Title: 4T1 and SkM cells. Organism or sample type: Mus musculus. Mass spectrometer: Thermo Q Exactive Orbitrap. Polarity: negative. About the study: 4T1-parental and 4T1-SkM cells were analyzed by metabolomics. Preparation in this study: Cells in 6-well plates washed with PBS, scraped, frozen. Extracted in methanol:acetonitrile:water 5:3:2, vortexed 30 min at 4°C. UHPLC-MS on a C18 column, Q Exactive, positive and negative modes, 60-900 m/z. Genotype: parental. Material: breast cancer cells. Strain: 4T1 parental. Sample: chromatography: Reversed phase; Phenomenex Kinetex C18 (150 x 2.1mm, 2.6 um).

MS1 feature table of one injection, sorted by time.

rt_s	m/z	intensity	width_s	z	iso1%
209	104.024	6.4e4	3	-	-
209	65.013	3.7e4	3	-	-
209	107.024	3.6e4	3	-	-
209	118.003	2.9e4	3	-	-
209	69.008	2.8e4	2	-	-
209	89.013	2.8e4	3	-	-
209	102.008	2.6e4	2	-	-
209	124.014	2.5e4	4	-	-
209	107.037	2.4e4	8	-	-
209	184.062	2.4e4	8	-	-
209	133.014	2.3e4	4	-	-
209	94.003	2.3e4	3	-	-
209	82.040	2.0e4	8	-	-
209	169.051	1.6e4	4	-	-
209	135.066	1.6e4	8	-	-
209	196.062	1.5e4	6	-	-
209	65.997	1.5e4	3	-	-
209	97.003	1.4e4	3	-	-
209	119.024	1.4e4	7	-	-
209	237.089	1.0e4	4	-	-
209	200.057	9.3e3	4	-	-
209	134.054	7.8e3	14	-	-
209	84.008	7.7e3	15	-	-
209	135.019	7.5e3	3	-	-
209	165.041	6.1e3	13	-	-
209	216.089	6.1e3	7	-	-
209	279.233	4.4e3	4	-	-
209	85.003	4.2e3	9	-	-
209	228.089	4.1e3	4	-	-
209	138.940	3.9e3	8	-	-
209	243.100	3.9e3	4	-	-
209	99.007	3.6e3	4	-	-
209	221.103	3.5e3	4	-	-
209	221.067	3.4e3	9	-	-
210	126.904	5.6e4	13	-	-
210	117.019	5.0e4	2	-	-
210	339.200	4.0e4	60	1	22
210	156.031	2.6e4	3	-	-
210	265.148	2.5e4	53	-	-
210	143.035	2.5e4	3	-	-
210	142.015	1.8e4	5	-	-
210	248.582	1.7e4	3	-	-
210	99.924	1.7e4	5	-	-
210	130.027	1.4e4	3	-	-
210	144.042	9.3e3	4	-	-
210	125.899	8.8e3	10	-	-
210	155.023	5.2e3	8	-	-
210	212.057	5.2e3	6	-	-
210	214.073	5.1e3	7	-	-
210	327.180	5.0e3	30	-	-
210	176.057	4.9e3	4	-	-
210	79.956	4.8e3	36	-	-
210	80.915	4.3e3	14	-	-
210	169.958	4.2e3	35	-	-
210	757.526	3.9e3	5	-	-
210	166.993	3.8e3	9	-	-
210	264.100	3.7e3	4	-	-
210	704.569	3.6e3	8	-	-
210	236.069	4.3e3	2	-	-
211	167.035	1.0e4	11	-	-
211	184.026	8.3e3	13	-	-
211	140.024	7.2e3	4	-	-
211	221.058	5.8e3	3	-	-
211	154.027	5.7e3	15	-	-
211	129.032	5.0e3	4	-	-
211	187.097	4.4e3	12	-	-
211	224.094	4.1e3	6	-	-
211	153.021	2.7e3	4	-	-
211	207.042	5.1e3	4	-	-
212	118.040	6.2e4	8	-	-
212	104.024	4.4e4	5	-	-
212	110.035	2.9e4	8	-	-
212	136.050	2.5e4	6	-	-
212	105.044	1.9e4	8	-	-
212	138.066	1.5e4	8	-	-
212	119.035	1.4e4	3	-	-
212	150.066	1.4e4	8	-	-
212	80.024	1.3e4	3	-	-
212	146.071	1.3e4	6	-	-
212	108.055	1.2e4	6	-	-
212	96.055	1.2e4	2	-	-
212	94.040	9.5e3	8	-	-
212	134.071	9.0e3	12	-	-
212	204.088	5.7e3	14	-	-
212	119.060	4.1e3	6	-	-
213	130.040	8.7e4	8	1	9
213	122.035	6.1e4	8	-	-
213	120.019	5.6e4	4	-	-
213	121.051	5.2e4	8	-	-
213	108.019	4.8e4	4	-	-
213	225.089	1.5e4	8	-	-
213	161.082	1.5e4	11	-	-
213	199.073	1.3e4	6	-	-
213	205.073	1.3e4	10	-	-
213	252.100	1.0e4	12	-	-
213	93.019	8.4e3	3	-	-
213	137.046	7.0e3	16	-	-
213	115.014	5.5e3	11	-	-
213	79.016	5.0e3	3	-	-
213	266.116	4.8e3	4	-	-
213	99.924	1.5e4	3	-	-
213	201.957	4.0e3	4	-	-
213	187.081	3.9e3	4	-	-
213	157.025	3.7e3	3	-	-
213	462.351	3.5e3	12	-	-
214	653.460	1.1e4	14	-	-
214	90.008	1.0e5	4	-	-
214	571.326	4.9e3	32	-	-
214	371.138	3.9e3	11	-	-
214	450.297	3.7e3	6	-	-
215	147.030	6.0e4	6	-	-
215	116.024	5.8e4	3	-	-
215	141.019	5.0e4	2	-	-
215	117.019	4.8e4	2	-	-
215	93.008	4.3e4	4	-	-
215	155.035	3.9e4	3	-	-
215	159.030	2.5e4	9	-	-
215	133.014	2.4e4	2	-	-
215	145.014	2.4e4	2	-	-
215	132.019	2.2e4	2	-	-
215	161.046	2.2e4	3	-	-
215	168.031	2.2e4	3	-	-
215	182.046	2.2e4	14	-	-
215	119.024	1.6e4	2	-	-
215	146.035	1.6e4	2	-	-
215	186.041	1.6e4	7	-	-
215	144.043	1.5e4	6	-	-
215	128.012	1.4e4	9	-	-
215	142.040	1.3e4	3	-	-
215	172.025	1.1e4	14	-	-
215	183.042	1.0e4	8	-	-
215	194.047	9.9e3	3	-	-
215	144.030	9.6e3	7	-	-
215	198.041	9.0e3	13	-	-
215	160.025	8.1e3	8	-	-
215	129.032	8.1e3	11	-	-
215	169.039	7.1e3	13	-	-
215	128.024	6.9e3	4	-	-
215	114.009	6.4e3	3	-	-
215	250.085	5.9e3	14	-	-
215	100.003	3.8e3	12	-	-
215	343.171	3.1e4	28	1	20
215	99.924	2.0e4	3	-	-
215	755.527	8.8e3	10	-	-
215	160.937	8.3e3	14	-	-
215	547.422	6.9e3	28	-	-
215	677.449	5.1e3	12	-	-
215	144.991	4.3e3	10	-	-
215	421.149	3.9e3	7	-	-
215	287.080	3.7e3	4	-	-
215	283.104	2.8e3	4	-	-
216	341.174	7.4e4	31	-	-
216	594.375	1.4e4	50	1	37
216	437.304	6.3e3	15	-	-
216	395.293	6.3e3	36	-	-
216	465.307	3.6e3	7	-	-
216	617.482	1.4e4	13	-	-
216	125.899	1.1e4	11	-	-
217	679.548	2.2e4	21	1	50
217	445.239	1.1e4	22	-	-
217	569.329	1.1e4	33	-	-
217	394.299	4.1e3	5	-	-
217	127.896	4.1e3	18	-	-
217	337.236	4.3e3	19	-	-
217	116.892	4.1e3	7	-	-
218	198.078	1.7e4	7	-	-
218	200.094	1.2e4	15	-	-
218	188.093	9.4e3	3	-	-
218	183.067	9.2e3	9	-	-
218	212.094	8.9e3	12	-	-
218	226.084	7.7e3	5	-	-
218	181.051	5.8e3	13	-	-
218	238.084	5.8e3	4	-	-
218	297.280	5.6e3	4	-	-
218	176.057	5.2e3	7	-	-
218	183.030	5.1e3	7	-	-
218	169.015	4.9e3	10	-	-
218	243.100	4.0e3	8	-	-
218	133.051	9.2e4	7	-	-
218	91.029	6.3e4	2	-	-
218	120.055	6.2e4	7	-	-
218	132.056	6.1e4	7	1	8
218	157.051	5.9e4	7	1	10
218	116.024	5.0e4	2	-	-
218	109.039	4.6e4	3	-	-
218	108.019	4.1e4	2	-	-
218	134.035	3.8e4	4	-	-
218	147.067	3.8e4	3	-	-
218	172.062	3.7e4	6	-	-
218	104.024	3.6e4	2	-	-
218	186.078	3.5e4	7	-	-
218	159.067	3.5e4	7	-	-
218	171.067	3.4e4	7	-	-
218	124.050	3.4e4	7	-	-
218	163.062	3.2e4	3	-	-
218	107.024	2.9e4	2	-	-
218	117.019	2.8e4	3	-	-
218	158.046	2.2e4	7	-	-
218	148.051	1.9e4	7	-	-
218	213.089	1.9e4	7	-	-
